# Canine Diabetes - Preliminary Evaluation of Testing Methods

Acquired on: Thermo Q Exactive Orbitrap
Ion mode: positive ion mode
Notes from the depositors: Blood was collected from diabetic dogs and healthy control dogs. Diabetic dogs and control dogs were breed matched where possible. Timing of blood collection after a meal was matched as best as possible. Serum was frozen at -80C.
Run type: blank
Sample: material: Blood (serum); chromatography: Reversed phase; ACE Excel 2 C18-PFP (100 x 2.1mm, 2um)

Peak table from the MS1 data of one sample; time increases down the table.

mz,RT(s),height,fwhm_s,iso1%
129.0655,50,1.3e5,6,-
173.1170,50,1.3e5,122,-
151.9369,50,2.0e5,9,-
149.9401,50,6.3e5,10,-
131.9296,50,4.0e5,10,-
104.0705,50,1.6e5,8,-
97.0396,50,1.0e5,31,-
129.1018,50,3.3e5,2,-
82.0263,50,2.9e5,23,-
179.1043,50,9.4e4,23,-
145.0492,52,2.2e5,3,-
427.0751,52,1.2e5,3,-
220.5568,52,9.8e4,2,-
365.1046,52,7.0e5,2,14
360.1490,52,5.2e5,3,13
127.0388,52,5.0e5,3,-
85.0284,52,4.6e5,257,-
200.0436,52,3.2e5,2,13
191.0383,52,1.5e5,2,-
219.5377,52,1.1e5,2,-
132.0654,52,9.7e4,174,-
211.5516,52,3.8e5,2,20
145.0856,52,1.8e5,128,-
112.0617,52,5.4e5,2,-
166.1071,53,3.8e5,2,-
142.9616,53,1.1e5,4,-
106.0862,53,2.5e5,2,-
172.9769,53,1.2e5,63,-
136.0924,54,2.8e5,2,-
132.0767,54,2.0e5,2,-
160.1330,54,1.1e5,2,-
157.0773,54,2.7e5,2,-
108.5364,54,2.2e5,36,-
190.0020,54,1.1e5,297,-
90.9766,54,2.3e5,330,-
143.9586,54,1.6e5,301,-
162.0071,55,4.0e5,233,-
176.9715,55,3.0e5,52,-
117.0849,55,3.7e5,2,-
177.9795,55,1.9e5,64,-
153.9556,55,1.6e5,289,-
184.9851,55,6.7e5,312,8
142.9618,55,1.1e5,4,-
185.0229,55,2.0e5,48,-
223.9878,55,1.7e5,307,-
200.9953,56,2.7e5,48,-
133.0718,56,1.9e5,2,-
155.0536,56,3.7e5,2,-
162.1121,56,3.0e5,2,-
135.9452,56,3.0e5,289,-
132.0879,57,1.8e5,2,-
100.9315,59,9.4e4,303,-
142.9618,59,1.2e5,7,-
203.0521,59,1.1e5,2,-
124.0389,59,9.8e4,2,-
186.9559,60,3.0e5,63,-
127.0752,60,6.9e5,154,-
131.9740,61,1.3e5,351,-
186.9805,61,2.8e5,311,-
144.1017,61,1.7e5,2,-
163.9400,61,1.0e5,28,-
126.0271,61,9.9e4,3,-
163.9646,62,9.9e4,296,-
124.0390,62,9.7e4,4,-
173.1645,63,4.4e5,3,10
124.0391,64,9.7e4,1,-
80.0495,64,1.5e5,4,-
124.0390,65,9.4e4,1,-
85.0760,65,1.0e5,2,-
72.0808,67,9.6e4,2,-
74.0965,68,6.9e5,3,6
142.9617,68,1.1e5,4,-
79.5195,69,1.3e5,30,-
160.9723,69,1.1e5,298,-
144.9999,70,9.5e4,311,-
121.0962,70,1.2e5,2,-
142.9617,71,1.2e5,3,-
115.0284,72,5.4e5,3,-
174.9912,72,3.6e5,3,-
103.5204,72,2.6e5,3,-
193.0016,72,1.7e5,3,-
106.0231,72,1.5e5,3,-
135.0027,72,1.1e5,3,-
104.1069,72,1.0e5,5,-
111.0391,73,2.9e5,41,-
124.0392,73,9.9e4,8,-
142.9615,74,1.1e5,2,-
98.5121,75,3.4e5,13,-
102.5354,75,1.2e5,44,-
145.0350,75,2.0e5,42,-
120.0236,75,4.1e5,257,-
143.0394,75,1.0e5,25,-
124.0392,75,9.4e4,2,-
82.5371,76,1.7e5,15,-
151.0347,77,1.8e5,62,-
142.9619,77,1.2e5,4,-
199.9874,77,1.1e5,38,-
148.0183,77,2.0e5,64,-
162.9973,78,2.9e5,58,-
76.0393,79,1.2e5,49,-
